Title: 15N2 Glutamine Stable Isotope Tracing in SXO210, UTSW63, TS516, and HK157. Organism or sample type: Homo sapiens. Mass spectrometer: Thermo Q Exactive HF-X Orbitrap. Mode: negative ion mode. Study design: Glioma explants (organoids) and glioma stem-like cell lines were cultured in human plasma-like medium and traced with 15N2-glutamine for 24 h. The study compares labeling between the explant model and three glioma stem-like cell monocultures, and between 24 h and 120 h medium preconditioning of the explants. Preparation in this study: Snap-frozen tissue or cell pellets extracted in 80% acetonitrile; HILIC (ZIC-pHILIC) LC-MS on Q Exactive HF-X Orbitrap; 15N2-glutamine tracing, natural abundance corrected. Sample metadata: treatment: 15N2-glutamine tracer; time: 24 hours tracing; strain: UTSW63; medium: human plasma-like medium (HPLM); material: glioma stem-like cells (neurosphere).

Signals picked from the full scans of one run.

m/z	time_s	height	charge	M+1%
318.010	469	2.4e5	-	-
379.909	469	2.3e5	-	-
176.961	469	2.1e5	-	-
328.962	469	2.0e5	-	-
315.854	469	1.8e5	-	-
576.030	469	1.6e5	-	-
293.175	469	1.5e5	-	-
261.072	469	1.5e5	-	-
101.072	469	1.4e5	-	-
136.991	469	1.3e5	-	-
433.974	469	1.3e5	-	-
278.928	469	1.3e5	-	-
327.181	469	1.2e5	-	-
195.051	469	1.2e5	-	-
402.895	469	1.2e5	-	-
96.015	469	1.1e5	-	-
300.891	469	1.0e5	-	-
297.883	469	9.6e4	-	-
257.896	469	9.3e4	-	-
787.116	469	8.7e4	-	-
155.009	469	8.4e4	-	-
346.993	469	8.2e4	-	-
138.031	469	7.3e4	-	-
142.004	469	7.3e4	-	-
216.970	469	7.1e4	-	-
330.959	469	7.1e4	-	-
87.020	469	6.7e4	-	-
309.170	469	6.7e4	-	-
77.586	469	6.7e4	-	-
191.020	469	6.1e4	-	-
162.982	469	5.2e4	-	-
144.030	469	4.4e4	-	-
323.037	470	6.6e5	-	-
132.954	470	5.4e5	-	-
466.123	470	3.5e5	-	-
292.058	470	2.3e5	-	-
102.019	470	1.9e5	-	-
318.051	470	1.7e5	-	-
373.813	470	1.3e5	-	-
389.786	470	1.2e5	-	-
236.105	470	6.6e4	-	-
460.854	470	6.0e4	-	-
341.108	471	5.0e5	1	23
143.071	471	1.6e5	-	-
134.047	471	1.1e5	-	-
698.078	471	7.8e4	-	-
736.035	471	6.7e4	-	-
201.077	471	6.3e4	-	-
276.953	471	5.3e4	-	-
578.027	471	5.0e4	-	-
401.130	471	5.0e4	-	-
116.071	471	5.0e4	-	-
140.071	471	4.6e4	-	-
218.994	472	1.5e5	-	-
260.979	472	1.4e5	-	-
720.060	472	1.2e5	-	-
286.772	472	1.0e5	-	-
142.051	472	7.8e4	-	-
220.991	472	5.5e4	-	-
113.061	472	4.0e4	-	-
662.102	473	1.9e5	1	29
127.999	473	9.4e4	-	-
252.038	473	8.3e4	-	-
169.056	473	6.3e4	-	-
275.054	473	5.4e4	-	-
168.985	473	4.7e4	-	-
348.038	473	4.0e4	-	-
94.963	473	4.0e4	-	-
262.976	473	4.0e4	-	-
101.079	473	3.3e4	-	-
167.043	474	1.9e5	-	-
313.113	474	1.1e5	-	-
230.039	474	9.8e4	-	-
562.035	474	6.7e4	-	-
212.928	474	6.1e4	-	-
116.928	474	5.5e4	-	-
319.027	474	5.0e4	-	-
141.048	474	4.9e4	-	-
404.104	474	4.8e4	-	-
254.035	474	4.4e4	-	-
145.999	474	3.7e4	-	-
208.990	474	3.6e4	-	-
227.065	475	1.1e5	-	-
234.921	475	5.8e4	-	-
237.091	475	3.3e4	-	-
156.001	477	1.9e5	-	-
74.962	477	7.8e4	-	-
238.910	477	6.3e4	-	-
287.911	477	6.0e4	-	-
196.900	477	5.8e4	-	-
507.081	477	3.7e4	-	-
286.912	478	3.0e5	-	-
119.947	478	2.9e5	-	-
412.031	478	2.1e5	-	-
121.944	478	9.5e4	-	-
233.924	478	8.2e4	-	-
471.105	478	6.5e4	-	-
142.929	478	6.5e4	-	-
155.037	478	5.9e4	-	-
94.998	478	5.5e4	-	-
268.901	478	3.9e4	-	-
101.080	478	3.7e4	-	-
212.874	478	3.5e4	-	-
173.001	478	3.3e4	-	-
230.916	478	3.2e4	-	-
76.970	479	2.7e5	-	-
242.051	479	1.0e5	-	-
191.002	479	8.6e4	-	-
146.966	479	8.4e4	-	-
316.879	479	8.2e4	-	-
254.961	479	6.8e4	-	-
222.936	479	5.9e4	-	-
216.023	479	5.9e4	-	-
167.994	479	5.1e4	-	-
318.876	479	4.2e4	-	-
172.953	479	4.0e4	-	-
250.947	479	3.7e4	-	-
116.972	480	5.1e5	-	-
189.004	480	3.1e5	-	-
114.019	480	1.7e5	-	-
118.969	480	1.3e5	-	-
220.944	480	1.1e5	-	-
213.049	480	8.4e4	-	-
153.028	480	8.1e4	-	-
292.891	480	5.9e4	-	-
313.931	480	5.9e4	-	-
176.983	480	5.1e4	-	-
356.898	480	4.4e4	-	-
337.898	480	4.1e4	-	-
332.853	480	3.8e4	-	-
232.924	481	4.4e5	-	-
173.957	481	3.4e5	-	-
232.979	481	2.6e5	-	-
243.029	481	1.8e5	-	-
113.035	481	1.6e5	-	-
246.981	481	8.3e4	-	-
204.970	481	6.7e4	-	-
236.918	481	6.5e4	-	-
155.947	481	6.3e4	-	-
156.028	481	4.3e4	-	-
302.947	481	4.3e4	-	-
280.957	481	3.9e4	-	-
156.965	481	3.7e4	-	-
456.857	481	3.7e4	-	-
184.938	481	3.6e4	-	-
362.906	481	3.5e4	-	-
241.039	481	3.4e4	-	-
344.958	481	3.3e4	-	-
311.109	481	3.3e4	-	-
286.973	481	3.2e4	-	-
235.953	482	2.2e5	-	-
174.954	482	1.4e5	-	-
204.913	482	5.2e4	-	-
223.020	482	5.2e4	-	-
196.983	482	4.9e4	-	-
418.901	482	4.5e4	-	-
101.042	482	4.4e4	-	-
339.199	482	4.2e4	-	-
156.944	482	4.0e4	-	-
302.890	482	3.9e4	-	-
282.033	484	7.8e4	-	-
99.020	484	3.8e4	-	-
182.032	485	8.3e4	-	-
154.928	485	5.9e4	-	-
181.071	485	4.1e4	-	-
174.007	485	3.6e4	-	-
267.027	485	3.5e4	-	-
237.124	485	3.5e4	-	-
182.058	486	5.1e5	-	-
283.029	486	3.1e5	-	-
218.035	486	1.9e5	-	-
138.981	486	1.3e5	-	-
367.105	486	1.2e5	-	-
204.988	486	1.0e5	-	-
360.010	486	7.4e4	-	-
95.962	486	6.6e4	-	-
152.011	486	5.3e4	-	-
180.944	486	5.2e4	-	-
118.951	486	4.1e4	-	-
110.007	486	4.0e4	-	-
296.006	486	3.9e4	-	-
428.068	486	3.6e4	-	-
244.982	486	3.3e4	-	-
122.985	487	3.9e5	-	-
203.067	487	3.7e5	-	-
244.059	487	2.5e5	-	-
361.007	487	2.4e5	-	-
178.972	487	2.2e5	-	-
254.078	487	1.5e5	-	-
210.088	487	1.1e5	-	-
220.032	487	9.2e4	-	-
549.080	487	7.5e4	-	-
140.012	487	7.0e4	-	-
346.055	487	6.7e4	-	-
331.071	487	5.8e4	-	-
169.030	487	5.2e4	-	-
260.088	487	4.9e4	-	-
177.034	487	4.9e4	-	-
236.992	487	3.6e4	-	-
292.946	487	3.5e4	-	-
